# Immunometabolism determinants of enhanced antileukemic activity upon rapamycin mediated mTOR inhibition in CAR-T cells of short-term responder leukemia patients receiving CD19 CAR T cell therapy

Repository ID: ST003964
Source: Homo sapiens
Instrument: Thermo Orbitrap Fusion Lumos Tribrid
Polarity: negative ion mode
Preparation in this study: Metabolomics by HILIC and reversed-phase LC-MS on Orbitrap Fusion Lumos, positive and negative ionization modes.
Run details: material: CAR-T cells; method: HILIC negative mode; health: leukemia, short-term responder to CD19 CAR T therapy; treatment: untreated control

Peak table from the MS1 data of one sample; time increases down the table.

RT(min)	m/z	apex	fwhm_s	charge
10.98	423.0932	4.4e4	5	-
10.98	417.3225	4.3e4	17	-
10.99	211.0758	4.9e5	7	-
10.99	72.9931	2.7e5	9	-
10.99	375.1263	2.2e5	5	1
10.99	121.0297	1.8e5	9	-
10.99	112.9226	1.1e5	114	-
10.99	236.5894	7.3e4	4	-
10.99	159.0662	6.7e4	11	-
10.99	471.1569	6.3e4	4	-
11.00	579.1757	2.8e5	6	1
11.00	158.9391	1.8e5	20	-
11.00	661.1791	1.2e5	4	-
11.00	305.0787	7.3e4	7	-
11.00	335.0756	6.3e4	2	-
11.00	264.9917	4.3e4	22	-
11.01	96.9763	2.8e5	3	-
11.01	122.9758	2.7e5	9	-
11.01	489.0340	1.9e5	2	1
11.01	453.1040	1.7e5	3	-
11.01	141.0112	1.3e5	10	-
11.01	287.0519	1.1e5	4	-
11.01	111.0201	6.6e4	5	-
11.01	235.0764	6.2e4	8	-
11.02	483.1008	3.2e5	4	1
11.02	72.9931	2.9e5	86	-
11.02	85.0044	2.4e5	9	-
11.02	295.0501	2.0e5	4	-
11.02	115.0401	1.8e5	11	-
11.02	333.0740	1.4e5	3	-
11.02	565.1040	1.1e5	4	1
11.02	297.0471	7.5e4	5	-
11.02	259.0731	6.7e4	4	-
11.03	179.0382	3.3e5	89	-
11.03	116.9286	3.1e5	6	-
11.03	156.9123	2.8e5	102	-
11.03	87.0088	2.7e5	12	-
11.03	94.9807	2.1e5	13	-
11.03	124.0074	6.6e4	24	-
11.04	337.0591	8.5e4	11	-
11.04	209.0043	5.7e4	30	-
11.04	250.0867	4.5e5	5	1
11.04	98.9720	3.6e5	4	-
11.04	141.0234	1.3e5	18	-
11.04	332.0900	7.4e4	4	-
11.04	306.0265	5.9e4	23	-
11.04	154.9962	4.6e4	20	-
11.04	419.0622	4.2e4	6	-
11.05	522.9523	4.8e4	18	-
11.05	99.0088	4.6e4	35	-
11.05	551.0328	4.5e4	14	-
11.06	387.0262	3.8e5	19	-
11.06	143.9914	1.7e5	24	-
11.07	195.0445	3.3e5	6	1
11.07	85.0043	3.2e5	2	-
11.07	112.9891	4.4e4	7	-
11.08	124.1219	2.1e5	3	1
11.08	469.0293	1.4e5	15	1
11.10	123.9021	1.4e5	121	-
11.10	141.0117	1.3e5	9	-
11.10	141.0289	4.2e4	13	-
11.11	96.9763	3.7e5	6	-
11.11	157.9707	8.8e4	21	-
11.13	85.0044	2.6e5	3	-
11.13	124.1219	2.0e5	5	-
11.13	373.0105	8.7e4	18	-
11.13	291.0075	1.2e5	24	-
11.13	141.0244	1.2e5	2	-
11.13	147.9465	7.2e4	90	-
11.13	440.8950	4.7e4	25	-
11.14	116.9286	3.3e5	4	-
11.14	87.0088	2.2e5	5	1
11.14	206.0604	1.5e5	4	-
11.14	440.9492	1.1e5	25	1
11.14	197.9632	6.4e4	20	-
11.16	96.9763	3.9e5	4	-
11.20	121.0295	1.6e5	8	-
11.21	381.0094	5.1e4	49	-
11.21	358.9462	1.9e5	41	-
11.21	336.9642	1.4e5	46	-
11.21	200.9863	1.3e5	9	-
11.21	358.8919	6.6e4	45	-
11.21	500.9162	6.2e4	25	-
11.22	85.0044	3.0e5	6	-
11.22	124.1219	1.8e5	5	-
11.22	235.0200	4.9e4	5	-
11.23	116.9286	3.5e5	8	-
11.23	418.9131	1.0e5	45	-
11.23	418.9675	6.5e4	39	1
11.27	94.9807	2.2e5	5	-
11.28	276.9429	1.5e5	47	-
11.28	220.0761	1.1e5	4	-
11.29	141.0111	1.0e5	14	-
11.31	114.9205	4.4e4	6	-
11.32	141.0109	9.2e4	8	-
11.33	212.0653	3.0e5	4	1
11.33	88.0404	2.5e5	4	-
11.33	294.0684	7.5e4	4	-
11.33	140.9833	4.7e4	5	-
11.33	376.0715	4.5e4	4	-
11.33	251.0707	4.5e4	33	-
11.34	130.0622	1.2e5	4	-
11.36	226.0850	7.1e4	4	-
11.36	112.9889	4.2e4	6	-
11.37	300.1218	7.8e4	4	-
11.37	130.0510	5.7e4	14	-
11.39	236.9529	1.6e5	49	-
11.39	278.9976	8.4e4	46	-
11.40	194.9399	5.0e4	47	-
11.41	121.0295	1.7e5	15	-
11.43	94.9806	2.4e5	8	-
11.43	167.0496	1.5e5	5	-
11.43	396.9310	1.2e5	42	-
11.43	141.0234	9.6e4	30	-
11.43	267.0656	7.1e4	43	-
11.44	275.0684	3.0e5	4	1
11.44	278.0428	1.2e5	4	-
11.44	367.0306	1.1e5	4	1
11.44	79.9573	5.7e4	7	-
11.44	357.0717	5.1e4	4	-
11.45	251.0236	4.8e4	3	-
11.47	241.0118	4.7e4	4	-
11.52	250.9816	3.3e5	34	-
11.52	116.9725	2.3e5	3	-
11.52	252.9785	1.3e5	30	-
11.52	119.9470	1.0e5	3	-
11.52	328.9591	9.8e4	29	-
11.52	212.9273	7.7e4	21	-
11.52	118.9695	7.4e4	5	-
11.52	130.9572	5.3e4	3	-
11.52	364.8895	5.3e4	5	-
11.52	132.9530	4.8e4	2	-
11.52	330.9560	4.7e4	20	-
11.52	293.0286	4.1e4	19	-
11.54	121.0295	2.4e5	85	-
11.55	338.9847	8.5e4	5	-
11.55	247.0224	4.1e4	5	-
11.56	96.9697	2.4e5	24	-
11.56	336.9099	1.4e5	44	-
11.56	249.9969	5.9e4	5	-
11.58	170.0435	5.3e4	4	-
11.58	88.0404	5.1e4	5	-
11.59	213.0169	1.1e5	8	-
11.61	367.0616	2.7e5	4	1
11.61	87.0088	2.3e5	32	-
11.61	118.0510	1.2e5	13	-
11.61	172.5379	9.1e4	4	-
11.61	231.0276	5.4e4	9	-
11.61	200.0541	4.5e4	12	-
11.62	345.0797	3.5e5	4	1
11.62	173.0340	8.6e4	4	-
11.62	141.0105	5.1e4	13	-
11.65	197.9938	7.0e4	78	-
11.65	341.1091	5.0e4	11	-
11.66	221.0307	8.4e4	81	-
11.66	74.0247	2.6e5	6	-
11.66	156.0278	2.5e5	6	-
11.66	282.9577	6.3e4	46	-
11.66	76.9700	6.1e4	84	-
11.67	280.9973	5.5e4	51	-
11.67	255.9607	4.4e4	44	-
11.68	257.0155	5.5e4	79	-
11.69	154.9656	1.1e5	6	-
11.69	145.0142	9.9e4	5	-
11.70	253.0864	1.4e5	4	-
11.70	248.9993	5.0e4	4	-
11.71	323.0355	8.6e4	4	-
11.72	94.9806	2.6e5	21	-
11.72	150.0230	2.0e5	3	-
11.72	301.0535	5.8e4	4	-
11.73	254.9067	6.3e4	44	-
11.74	254.9610	4.6e5	46	-
11.74	288.9467	4.9e4	28	-
11.75	316.9261	5.9e4	41	-
11.75	374.8947	1.6e5	33	1
11.75	198.9905	1.0e5	81	-
11.75	414.8874	8.7e4	41	-
11.75	474.8541	4.4e4	38	1
11.76	334.9386	2.1e5	34	-
11.76	315.9276	8.4e4	40	-
11.76	394.9051	6.0e4	36	-
11.76	178.9838	5.6e4	78	-
11.76	396.8766	5.0e4	40	-
11.77	314.9281	3.9e5	41	-
11.77	370.8689	1.8e5	28	1
11.77	257.9607	1.0e5	37	-
11.77	338.9640	9.8e4	42	1
11.77	434.8615	7.5e4	28	-
11.77	398.9303	4.2e4	39	-
11.79	163.0248	6.2e4	23	-
11.79	174.9621	5.3e4	50	-
11.79	272.8832	4.8e4	62	-
11.81	94.9807	2.5e5	4	-
11.81	87.0088	2.3e5	5	-
11.81	248.9735	6.6e4	88	-
11.81	138.9849	4.8e4	4	-
11.82	141.0119	4.1e4	4	-
11.83	398.1197	4.0e5	5	1
11.83	480.1230	8.3e4	5	-
11.83	116.0353	4.4e4	55	-
